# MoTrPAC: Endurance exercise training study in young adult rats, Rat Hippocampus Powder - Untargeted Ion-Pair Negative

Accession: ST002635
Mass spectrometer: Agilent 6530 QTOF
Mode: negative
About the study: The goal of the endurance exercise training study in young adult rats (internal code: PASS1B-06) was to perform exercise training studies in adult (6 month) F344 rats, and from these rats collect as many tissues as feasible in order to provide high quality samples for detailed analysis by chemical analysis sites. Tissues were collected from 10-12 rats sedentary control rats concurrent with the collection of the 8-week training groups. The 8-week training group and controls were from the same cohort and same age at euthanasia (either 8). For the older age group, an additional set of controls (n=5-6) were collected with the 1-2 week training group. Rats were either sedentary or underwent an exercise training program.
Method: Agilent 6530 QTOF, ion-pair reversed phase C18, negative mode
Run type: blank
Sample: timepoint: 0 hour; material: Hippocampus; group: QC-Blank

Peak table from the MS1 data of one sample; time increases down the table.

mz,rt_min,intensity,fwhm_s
700.914,0.12,6.2e2,6
692.914,0.14,1.1e3,53
658.943,0.16,1.4e3,8
610.901,0.16,1.3e3,14
966.001,0.16,7.4e2,32
454.173,0.16,7.0e2,10
594.926,0.17,9.1e2,10
774.900,0.19,8.0e2,10
236.971,0.19,6.8e2,20
710.883,0.21,9.2e2,22
468.885,0.21,7.4e2,8
776.906,0.21,7.1e2,6
712.877,0.21,6.7e2,7
730.928,0.22,8.2e2,15
648.917,0.22,7.7e2,8
524.973,0.22,7.5e2,13
957.969,0.22,7.2e2,13
798.916,0.22,6.1e2,10
656.967,0.26,1.5e3,8
624.874,0.26,8.2e2,10
718.883,0.26,7.2e2,20
734.920,0.26,6.7e2,5
640.952,0.27,7.8e2,12
722.951,0.27,7.5e2,12
680.965,0.29,9.1e2,9
116.973,0.29,8.8e2,10
176.987,0.29,7.2e2,17
642.956,0.29,6.6e2,12
127.002,0.31,6.6e2,13
792.915,0.31,6.3e2,12
310.203,0.32,1.8e3,7
578.931,0.32,7.5e2,11
339.301,0.34,7.6e2,16
546.995,0.34,7.2e2,8
756.946,0.34,6.6e2,6
494.939,0.36,8.0e2,16
610.911,0.37,1.3e3,8
545.010,0.37,1.2e3,14
558.961,0.37,1.2e3,17
698.949,0.37,1.1e3,7
542.983,0.37,9.1e2,6
560.982,0.37,8.3e2,8
668.858,0.37,6.4e2,14
590.943,0.39,8.3e2,9
616.925,0.41,1.3e3,21
650.921,0.41,1.1e3,11
628.880,0.41,7.8e2,10
612.915,0.42,1.2e3,27
732.927,0.42,1.1e3,13
672.942,0.42,9.2e2,16
714.952,0.42,8.5e2,22
634.935,0.42,8.1e2,5
454.172,0.42,7.8e2,11
626.885,0.42,6.9e2,6
458.967,0.42,6.8e2,7
656.954,0.44,1.4e3,13
604.971,0.44,9.3e2,22
834.887,0.44,7.3e2,12
672.866,0.44,6.6e2,8
750.906,0.44,6.3e2,6
576.939,0.46,1.3e3,30
690.914,0.46,1.2e3,29
538.928,0.46,7.5e2,16
696.932,0.46,7.5e2,6
410.938,0.46,7.0e2,21
790.895,0.46,6.3e2,9
574.958,0.47,1.5e3,12
592.933,0.47,1.1e3,13
482.982,0.47,8.9e2,34
654.941,0.47,8.2e2,26
778.919,0.47,6.6e2,14
626.872,0.49,9.8e2,36
700.929,0.49,7.7e2,22
468.884,0.49,7.0e2,10
642.845,0.49,6.3e2,14
694.907,0.50,1.1e3,11
678.959,0.50,1.0e3,18
782.935,0.50,9.2e2,19
660.918,0.50,8.1e2,8
752.873,0.50,7.3e2,9
572.864,0.50,6.8e2,11
738.966,0.50,6.5e2,8
688.909,0.50,6.2e2,7
450.915,0.52,9.6e2,16
542.967,0.52,7.0e2,13
616.931,0.54,1.4e3,21
658.941,0.54,1.2e3,26
674.941,0.54,1.2e3,29
622.973,0.54,8.1e2,5
632.947,0.55,7.9e2,10
368.915,0.55,7.9e2,8
652.917,0.55,7.6e2,11
518.954,0.57,9.5e2,14
554.881,0.57,8.0e2,20
580.924,0.57,6.9e2,10
772.907,0.57,6.3e2,13
590.940,0.59,1.3e3,19
562.983,0.59,1.1e3,20
528.908,0.59,8.6e2,11
478.978,0.59,7.6e2,10
533.029,0.59,7.3e2,20
640.966,0.60,9.4e2,7
648.926,0.60,8.9e2,16
552.923,0.60,6.8e2,9
636.963,0.60,6.6e2,6
608.918,0.62,1.0e3,10
712.889,0.62,6.7e2,22
545.008,0.64,9.5e2,13
738.894,0.64,7.5e2,10
466.888,0.64,6.7e2,10
636.921,0.64,6.2e2,11
518.950,0.65,1.4e3,29
734.912,0.65,1.1e3,9
654.896,0.65,9.3e2,9
722.947,0.65,9.0e2,14
492.950,0.67,1.2e3,16
558.962,0.67,1.2e3,14
517.952,0.67,6.7e2,20
736.914,0.69,1.0e3,9
652.909,0.69,7.9e2,6
214.181,0.69,6.8e2,10
957.970,0.69,6.5e2,11
232.976,0.70,7.7e2,17
832.826,0.70,6.3e2,15
696.921,0.72,9.7e2,15
632.885,0.72,9.7e2,22
720.971,0.72,8.5e2,12
798.928,0.72,7.6e2,17
774.911,0.72,7.3e2,12
616.918,0.74,1.4e3,11
552.882,0.74,1.2e3,20
594.934,0.74,9.8e2,27
640.950,0.74,9.7e2,10
236.971,0.74,9.4e2,15
672.936,0.74,6.5e2,4
656.960,0.75,1.0e3,8
710.865,0.75,8.3e2,10
620.935,0.75,7.8e2,11
778.911,0.75,7.8e2,5
528.900,0.77,8.2e2,17
564.974,0.77,6.2e2,10
574.950,0.79,1.5e3,18
478.984,0.79,1.1e3,17
732.853,0.79,6.7e2,15
598.955,0.80,1.4e3,23
592.940,0.80,1.2e3,43
620.998,0.80,9.9e2,9
572.939,0.80,9.5e2,16
578.928,0.80,9.4e2,16
582.953,0.80,7.4e2,19
816.918,0.80,7.4e2,7
454.174,0.80,6.6e2,18
612.905,0.82,9.6e2,12
536.915,0.82,7.8e2,14
742.901,0.82,7.5e2,12
708.874,0.82,6.6e2,14
632.887,0.85,1.1e3,10
610.901,0.85,8.9e2,13
756.938,0.85,7.9e2,10
710.890,0.85,7.9e2,8
634.930,0.87,9.9e2,11
722.947,0.87,8.3e2,8
476.962,0.87,8.0e2,10
548.887,0.87,6.8e2,7
616.918,0.89,1.6e3,6
530.923,0.89,7.2e2,14
700.917,0.90,9.0e2,7
494.942,0.90,7.6e2,8
582.967,0.90,7.5e2,8
754.855,0.90,6.4e2,16
438.971,0.90,6.4e2,6
372.169,0.90,6.2e2,6
614.979,0.92,9.8e2,34
676.939,0.92,8.4e2,11
456.929,0.92,7.9e2,5
820.875,0.92,6.4e2,6
214.181,0.94,7.1e2,6
436.944,0.95,7.5e2,8
456.997,0.97,1.3e3,8
638.970,0.99,1.5e3,5
680.958,0.99,1.4e3,41
1047.992,1.04,1.6e3,5
959.977,1.07,1.7e3,5
1010.990,1.09,1.9e3,6
725.115,1.09,1.8e3,5
1041.980,1.09,1.7e3,7
290.999,1.10,2.0e3,6
1007.965,1.12,1.5e3,5
968.956,1.14,1.9e3,5
965.991,1.14,1.7e3,5
970.945,1.15,1.6e3,5
538.996,1.17,1.4e3,4
214.181,1.24,6.4e2,5
982.992,1.25,1.7e3,36
323.146,1.25,1.4e3,4
1081.942,1.34,7.5e2,7
204.942,1.35,7.9e2,5
159.940,1.39,1.9e3,5
161.935,1.39,7.7e2,6
982.020,1.42,1.5e3,34
